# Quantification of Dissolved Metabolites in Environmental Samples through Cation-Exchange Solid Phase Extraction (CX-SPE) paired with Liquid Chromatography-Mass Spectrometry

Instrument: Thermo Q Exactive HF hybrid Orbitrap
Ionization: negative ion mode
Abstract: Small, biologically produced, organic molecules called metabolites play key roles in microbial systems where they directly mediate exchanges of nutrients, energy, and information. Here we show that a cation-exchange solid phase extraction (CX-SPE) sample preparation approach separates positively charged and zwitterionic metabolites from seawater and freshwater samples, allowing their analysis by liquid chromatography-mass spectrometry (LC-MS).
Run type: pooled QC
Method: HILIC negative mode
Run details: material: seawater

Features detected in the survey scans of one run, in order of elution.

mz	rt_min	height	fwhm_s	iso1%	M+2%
135.097	5.32	2.1e5	3	-	-
201.509	5.32	1.3e5	6	-	-
112.985	5.32	1.3e5	37	-	-
134.020	5.32	1.1e5	4	-	-
93.008	5.33	2.3e5	10	-	-
184.007	5.33	1.8e5	46	-	-
251.032	5.33	1.1e5	6	-	-
93.020	5.33	6.0e4	11	-	-
235.953	5.35	3.3e5	16	-	-
112.998	5.35	1.4e5	48	-	-
202.991	5.35	1.1e5	17	-	-
212.133	5.35	7.0e4	15	-	-
143.070	5.35	6.0e4	8	-	-
92.049	5.37	1.7e5	122	-	-
313.931	5.37	1.5e5	23	-	-
265.157	5.37	5.4e4	62	-	-
228.205	5.37	5.1e4	49	-	-
94.997	5.37	5.0e4	6	-	-
257.240	5.37	4.8e4	10	-	-
379.138	5.37	4.8e4	41	-	-
160.062	5.38	1.1e5	6	-	-
94.040	5.38	7.0e4	17	-	-
129.055	5.38	6.5e4	14	-	-
115.050	5.38	4.4e4	7	-	-
161.035	5.40	1.6e5	9	-	-
188.004	5.40	7.8e4	18	-	-
158.126	5.40	6.1e4	7	-	-
107.024	5.41	3.1e5	35	-	-
86.024	5.41	3.0e5	9	-	-
108.056	5.41	2.9e5	10	-	-
138.066	5.41	2.9e5	9	-	-
134.071	5.41	2.1e5	9	-	-
123.067	5.41	2.1e5	8	-	-
97.040	5.41	2.0e5	10	-	-
189.078	5.41	1.9e5	10	-	-
135.067	5.41	1.9e5	7	-	-
149.046	5.41	1.8e5	16	-	-
161.082	5.41	1.7e5	8	-	-
69.008	5.41	1.7e5	9	-	-
98.024	5.41	1.7e5	34	-	-
190.073	5.41	1.6e5	9	-	-
89.013	5.41	1.5e5	8	-	-
104.024	5.41	1.5e5	17	-	-
225.089	5.41	1.3e5	7	-	-
79.029	5.41	1.2e5	11	-	-
156.056	5.41	1.0e5	9	-	-
122.071	5.41	1.0e5	8	-	-
110.043	5.41	9.9e4	6	-	-
188.057	5.41	8.9e4	14	-	-
84.019	5.41	8.6e4	15	-	-
138.030	5.41	8.1e4	10	-	-
176.082	5.41	8.1e4	9	-	-
120.019	5.41	7.6e4	10	-	-
191.093	5.41	7.6e4	9	-	-
228.089	5.41	7.5e4	17	-	-
117.045	5.41	7.2e4	20	-	-
84.044	5.41	7.1e4	15	-	-
93.045	5.41	6.7e4	8	-	-
201.089	5.41	5.9e4	12	-	-
140.046	5.41	5.7e4	10	-	-
147.030	5.41	5.4e4	9	-	-
187.073	5.41	5.2e4	9	-	-
150.030	5.41	5.1e4	8	-	-
172.070	5.41	4.9e4	7	-	-
193.073	5.41	4.7e4	9	-	-
112.039	5.41	4.7e4	9	-	-
223.073	5.41	4.2e4	7	-	-
129.045	5.41	4.0e4	8	-	-
191.009	5.43	2.0e5	21	16	-
164.046	5.43	5.0e4	10	-	-
101.076	5.43	4.3e4	20	-	-
61.018	5.45	2.3e5	10	-	-
167.053	5.45	1.1e5	9	-	-
160.051	5.45	1.1e5	12	-	-
211.911	5.45	1.0e5	11	-	-
61.027	5.45	8.3e4	20	-	-
94.930	5.45	6.3e4	13	-	-
123.019	5.45	6.1e4	12	-	-
100.970	5.45	5.3e4	22	-	-
241.218	5.45	4.7e4	87	-	-
112.051	5.45	4.7e4	12	-	-
177.078	5.46	2.3e5	9	-	-
172.062	5.46	2.0e5	14	-	-
162.078	5.46	2.0e5	15	-	-
144.056	5.46	1.9e5	11	-	-
116.024	5.46	1.9e5	12	-	-
148.062	5.46	9.2e4	12	-	-
243.100	5.46	5.4e4	16	-	-
199.007	5.46	4.7e4	59	-	-
176.057	5.46	4.2e4	22	-	-
221.154	5.46	3.9e4	16	-	-
158.072	5.48	1.0e5	10	-	-
212.236	5.48	8.9e4	16	-	-
95.028	5.48	5.3e4	22	-	-
109.941	5.48	4.1e4	47	-	-
144.974	5.48	4.1e4	30	-	-
185.154	5.49	4.6e4	60	-	-
101.004	5.49	4.3e4	41	-	-
141.000	5.54	1.6e5	24	-	-
134.046	5.54	1.3e5	23	-	-
134.864	5.54	8.1e4	29	-	-
265.148	5.54	6.9e4	26	-	-
167.001	5.54	5.0e4	13	-	-
214.080	5.56	2.8e5	265	-	-
61.002	5.56	2.2e5	7	-	-
154.087	5.56	1.3e5	97	-	-
156.056	5.56	6.8e4	8	-	-
200.173	5.56	6.7e4	57	-	-
153.981	5.56	6.4e4	13	-	-
233.155	5.56	5.2e4	101	-	-
229.084	5.56	4.3e4	12	-	-
79.956	5.57	2.7e5	64	-	-
232.925	5.57	1.4e5	42	-	-
83.013	5.57	1.2e5	46	-	-
109.051	5.57	6.1e4	6	-	-
97.999	5.57	5.4e4	9	-	-
94.962	5.57	4.7e4	66	-	-
366.036	5.57	4.3e4	7	-	-
222.970	5.57	4.2e4	8	-	-
103.028	5.59	1.4e5	43	-	-
100.960	5.59	4.9e4	104	-	-
168.030	5.60	4.6e4	7	-	-
257.939	5.60	4.3e4	8	-	-
94.996	5.62	5.0e4	83	-	-
337.331	5.63	8.6e4	66	-	-
135.035	5.63	4.1e4	17	-	-
226.018	5.65	9.3e4	15	-	-
171.831	5.65	5.2e4	33	-	-
137.024	5.65	4.8e4	21	-	-
188.939	5.65	4.7e4	47	-	-
94.963	5.65	4.7e4	6	-	-
100.039	5.67	1.6e5	53	-	-
239.140	5.67	1.3e5	88	-	-
167.053	5.67	1.2e5	15	-	-
272.019	5.67	1.1e5	54	-	-
227.057	5.67	1.0e5	22	-	-
206.163	5.67	8.5e4	42	-	-
215.010	5.67	7.1e4	23	-	-
212.132	5.67	6.8e4	14	-	-
100.003	5.67	6.8e4	39	-	-
143.070	5.67	6.6e4	23	-	-
61.116	5.68	1.5e5	49	-	-
288.058	5.68	7.2e4	25	-	-
108.995	5.68	5.6e4	60	-	-
179.057	5.68	4.6e4	8	-	-
164.035	5.70	1.4e5	22	-	-
355.098	5.70	1.2e5	48	-	-
121.028	5.70	1.1e5	101	-	-
293.176	5.71	1.0e5	111	-	-
188.994	5.71	7.6e4	29	-	-
258.921	5.71	6.7e4	74	-	-
250.145	5.71	4.5e4	15	-	-
269.249	5.71	4.1e4	37	-	-
312.012	5.71	4.0e4	39	-	-
95.984	5.71	3.9e4	5	-	-
242.176	5.73	1.4e5	94	-	-
228.070	5.73	6.2e4	28	-	-
326.188	5.73	4.8e4	32	-	-
239.113	5.73	4.5e4	177	-	-
120.045	5.73	4.1e4	14	-	-
212.019	5.74	7.3e4	13	-	-
194.940	5.74	6.7e4	53	-	-
421.170	5.74	4.0e4	22	-	-
61.001	5.78	2.4e5	7	-	-
122.035	5.79	2.1e5	6	-	-
134.071	5.79	1.5e5	11	-	-
168.030	5.79	4.9e4	27	-	-
154.061	5.79	4.2e4	11	-	-
132.867	5.84	1.3e5	85	-	-
224.093	5.84	6.8e4	22	-	-
173.002	5.84	4.6e4	6	-	-
269.103	5.84	4.3e4	18	-	-
116.928	5.85	1.6e5	33	-	-
381.204	5.85	1.3e5	80	19	-
167.053	5.85	1.3e5	19	-	-
224.013	5.85	1.1e5	53	-	-
172.991	5.88	2.8e5	13	-	-
223.018	5.88	1.4e5	15	-	-
183.983	5.88	1.2e5	19	-	-
170.082	5.88	5.2e4	20	-	-
378.146	5.88	5.1e4	53	-	-
144.056	5.90	2.7e5	7	-	-
138.066	5.90	2.7e5	9	-	-
175.062	5.90	2.7e5	7	-	-
107.024	5.90	2.6e5	6	-	-
172.062	5.90	2.6e5	6	-	-
116.024	5.90	2.5e5	6	-	-
173.083	5.90	2.4e5	6	-	-
146.071	5.90	2.4e5	6	-	-
198.078	5.90	2.3e5	8	-	-
189.078	5.90	2.2e5	8	-	-
161.083	5.90	2.1e5	7	-	-
149.046	5.90	2.1e5	6	-	-
135.067	5.90	1.9e5	8	-	-
162.078	5.90	1.7e5	10	-	-
121.040	5.90	1.6e5	9	-	-
184.062	5.90	1.5e5	10	-	-
119.060	5.90	1.4e5	13	-	-
190.073	5.90	1.3e5	6	-	-
188.093	5.90	1.3e5	6	-	-
185.083	5.90	1.3e5	9	-	-
133.040	5.90	1.2e5	14	-	-
156.056	5.90	1.1e5	8	-	-
146.035	5.90	1.0e5	13	-	-
135.030	5.90	1.0e5	7	-	-
191.093	5.90	1.0e5	10	-	-
76.987	5.90	9.0e4	22	-	-
228.089	5.90	8.9e4	8	-	-
109.051	5.90	8.7e4	8	-	-
164.082	5.90	8.6e4	17	-	-
165.077	5.90	8.5e4	21	-	-
151.062	5.90	8.4e4	17	-	-
149.083	5.90	5.3e4	32	-	-
125.071	5.90	4.8e4	24	-	-
251.105	5.90	4.6e4	13	-	-
184.001	5.90	4.2e4	19	-	-
94.004	5.90	4.1e4	6	-	-
90.009	5.91	3.3e5	7	-	-
162.067	5.91	2.5e5	6	-	-
89.013	5.91	2.0e5	7	-	-
119.024	5.91	1.2e5	9	-	-
115.029	5.91	9.5e4	11	-	-
243.100	5.91	9.2e4	17	-	-
142.040	5.91	9.0e4	6	-	-
203.093	5.91	7.9e4	7	-	-
187.073	5.91	7.2e4	15	-	-
237.089	5.91	7.1e4	7	-	-
188.057	5.91	6.8e4	26	-	-
176.082	5.91	6.8e4	7	-	-
227.105	5.91	6.4e4	31	-	-
223.074	5.91	6.2e4	6	-	-
176.057	5.91	5.1e4	11	-	-
252.100	5.91	4.8e4	16	-	-
172.051	5.91	4.5e4	11	-	-
241.085	5.91	4.2e4	16	-	-
178.062	5.91	4.1e4	6	-	-
226.010	5.93	5.1e4	50	-	-
96.056	5.95	3.3e5	6	-	-
111.055	5.95	3.2e5	6	-	-
108.056	5.95	3.2e5	6	-	-
177.078	5.95	2.8e5	9	-	-
134.071	5.95	2.3e5	6	-	-
108.019	5.95	1.9e5	7	-	-
67.029	5.95	1.8e5	7	-	-
173.046	5.95	1.7e5	6	-	-
202.073	5.95	1.6e5	10	-	-
183.067	5.95	1.5e5	7	-	-
123.067	5.95	1.5e5	7	-	-
174.078	5.95	1.5e5	8	-	-
210.078	5.95	1.5e5	11	-	-
225.089	5.95	1.5e5	10	-	-
216.089	5.95	1.5e5	13	-	-
135.055	5.95	1.4e5	7	-	-
160.062	5.95	1.4e5	6	-	-
200.094	5.95	1.4e5	18	-	-
69.008	5.95	1.4e5	7	-	-
160.051	5.95	1.4e5	22	-	-
107.037	5.95	1.3e5	12	-	-
104.024	5.95	1.3e5	8	-	-
158.046	5.95	1.2e5	7	-	-
79.029	5.95	1.1e5	7	-	-
134.059	5.95	1.1e5	7	-	-
201.078	5.95	1.1e5	21	-	-
174.067	5.95	1.0e5	10	-	-
94.040	5.95	1.0e5	8	-	-
155.035	5.95	9.5e4	7	-	-
98.035	5.95	9.3e4	21	-	-
204.089	5.95	8.9e4	17	-	-
108.039	5.95	8.8e4	17	-	-
199.073	5.95	8.8e4	19	-	-
211.074	5.95	7.4e4	23	-	-
150.030	5.95	7.3e4	15	-	-
191.057	5.95	7.3e4	22	-	-
93.045	5.95	7.3e4	27	-	-
230.105	5.95	7.0e4	18	-	-
139.050	5.95	6.8e4	39	-	-
140.046	5.95	6.6e4	27	-	-
205.073	5.95	6.6e4	9	-	-
179.057	5.95	6.2e4	19	-	-
123.019	5.95	6.2e4	14	-	-
200.057	5.95	6.0e4	21	-	-
112.039	5.95	5.8e4	44	-	-
126.030	5.95	5.3e4	10	-	-
99.055	5.95	5.3e4	56	-	-
91.039	5.95	5.3e4	36	-	-
176.094	5.95	5.0e4	5	-	-
108.044	5.95	4.9e4	5	-	-
226.073	5.95	4.8e4	13	-	-
147.056	5.95	4.7e4	17	-	-
278.116	5.95	4.7e4	10	-	-
132.019	5.95	4.7e4	19	-	-
139.061	5.95	4.5e4	14	-	-
166.957	5.95	4.5e4	49	-	-
240.089	5.95	4.2e4	11	-	-
285.271	5.95	4.2e4	28	-	-
155.946	5.96	5.6e4	43	-	-
212.131	5.99	6.4e4	18	-	-
254.013	6.04	1.6e5	19	-	-
93.008	6.04	1.6e5	5	-	-
198.078	6.04	1.5e5	6	-	-
193.073	6.04	4.9e4	10	-	-
215.093	6.04	4.5e4	18	-	-
146.054	6.04	3.9e4	17	-	-
61.027	6.05	7.1e4	29	-	-
137.046	6.05	6.8e4	4	-	-
288.910	6.05	4.7e4	40	-	-
137.071	6.05	4.2e4	10	-	-
139.937	6.05	3.9e4	9	-	-
273.077	6.07	4.0e4	14	-	-
139.058	6.08	1.7e5	24	-	-
227.093	6.10	9.0e4	52	-	-
61.998	6.10	5.0e4	8	-	-
189.491	6.11	8.8e4	22	-	-
165.022	6.11	6.3e4	21	-	-
61.005	6.11	4.2e4	13	-	-
167.053	6.13	1.1e5	9	-	-
227.053	6.13	4.1e4	21	-	-
61.017	6.16	2.7e5	7	-	-
152.071	6.16	5.6e4	80	-	-
211.912	6.16	5.5e4	12	-	-
212.236	6.16	4.2e4	14	-	-
115.075	6.19	1.9e5	227	-	-
193.050	6.19	9.1e4	27	-	-
243.100	6.19	4.0e4	6	-	-
221.154	6.21	5.7e4	19	-	-
139.998	6.22	8.7e4	11	-	-
157.086	6.24	4.4e4	19	-	-
187.097	6.24	4.2e4	34	-	-
222.970	6.25	4.0e4	19	-	-
202.991	6.27	2.6e5	34	-	-
205.007	6.27	8.0e4	7	-	-
306.058	6.27	5.2e4	20	-	-
386.183	6.27	4.0e4	52	-	-
61.026	6.29	4.3e4	7	-	-
111.019	6.30	2.8e5	29	-	-
90.009	6.30	2.5e5	4	-	-
66.009	6.30	2.3e5	11	-	-
122.035	6.30	2.3e5	10	-	-
116.024	6.30	1.9e5	12	-	-
93.008	6.30	1.8e5	19	-	-
69.008	6.30	1.3e5	8	-	-
138.030	6.30	6.8e4	15	-	-
188.057	6.30	6.2e4	13	-	-
87.019	6.30	4.4e4	82	-	-
373.968	6.32	1.6e5	16	-	-
389.047	6.32	1.2e5	16	-	-
191.009	6.32	1.0e5	19	-	-
117.018	6.32	8.2e4	9	-	-
279.039	6.32	8.1e4	30	-	-
61.027	6.32	8.1e4	23	-	-
61.036	6.32	6.2e4	32	-	-
201.001	6.33	2.6e5	14	-	-
422.994	6.33	1.5e5	11	-	-
261.977	6.33	1.3e5	15	-	-
226.108	6.33	1.1e5	86	-	-
444.072	6.33	1.1e5	13	-	-
134.071	6.33	1.1e5	12	-	-
203.493	6.33	7.3e4	21	-	-
156.066	6.33	6.8e4	50	-	-
200.738	6.33	5.7e4	15	-	-
95.060	6.33	5.4e4	9	-	-
94.040	6.33	5.3e4	19	-	-
113.060	6.33	5.0e4	53	-	-
199.270	6.33	4.9e4	14	-	-
622.178	6.33	4.6e4	11	-	-
238.108	6.35	2.0e5	126	-	-
101.060	6.35	1.7e5	90	-	-
136.039	6.35	9.9e4	13	-	-
451.945	6.35	9.5e4	15	-	-
459.066	6.35	8.6e4	11	-	-
243.062	6.35	8.3e4	17	-	-
104.024	6.35	8.0e4	12	-	-
155.988	6.35	7.6e4	13	-	-
118.029	6.35	7.5e4	16	-	-
183.495	6.35	7.1e4	26	-	-
191.057	6.35	4.3e4	26	-	-
401.012	6.36	9.2e4	8	-	-
143.034	6.36	7.9e4	76	-	-
304.203	6.36	7.3e4	17	-	-
257.961	6.36	6.7e4	19	-	-
212.017	6.36	6.7e4	33	-	-
211.998	6.36	6.3e4	9	-	-
283.985	6.36	4.9e4	18	-	-
166.014	6.36	4.2e4	16	-	-
156.996	6.38	1.4e5	25	-	-
108.019	6.38	1.2e5	9	-	-
76.003	6.38	9.0e4	8	-	-
304.193	6.38	5.0e4	16	-	-
137.046	6.38	4.6e4	19	-	-
227.052	6.40	5.7e4	28	-	-
149.986	6.40	4.9e4	68	-	-
125.899	6.40	4.1e4	4	-	-
79.956	6.41	2.7e5	62	-	-
237.089	6.41	4.8e4	9	-	-
176.082	6.41	4.3e4	10	-	-
211.073	6.41	4.3e4	9	-	-
181.991	6.43	5.1e4	19	-	-
199.853	6.43	4.3e4	8	-	-
169.833	6.44	9.3e4	23	-	-
228.089	6.44	6.6e4	15	-	-
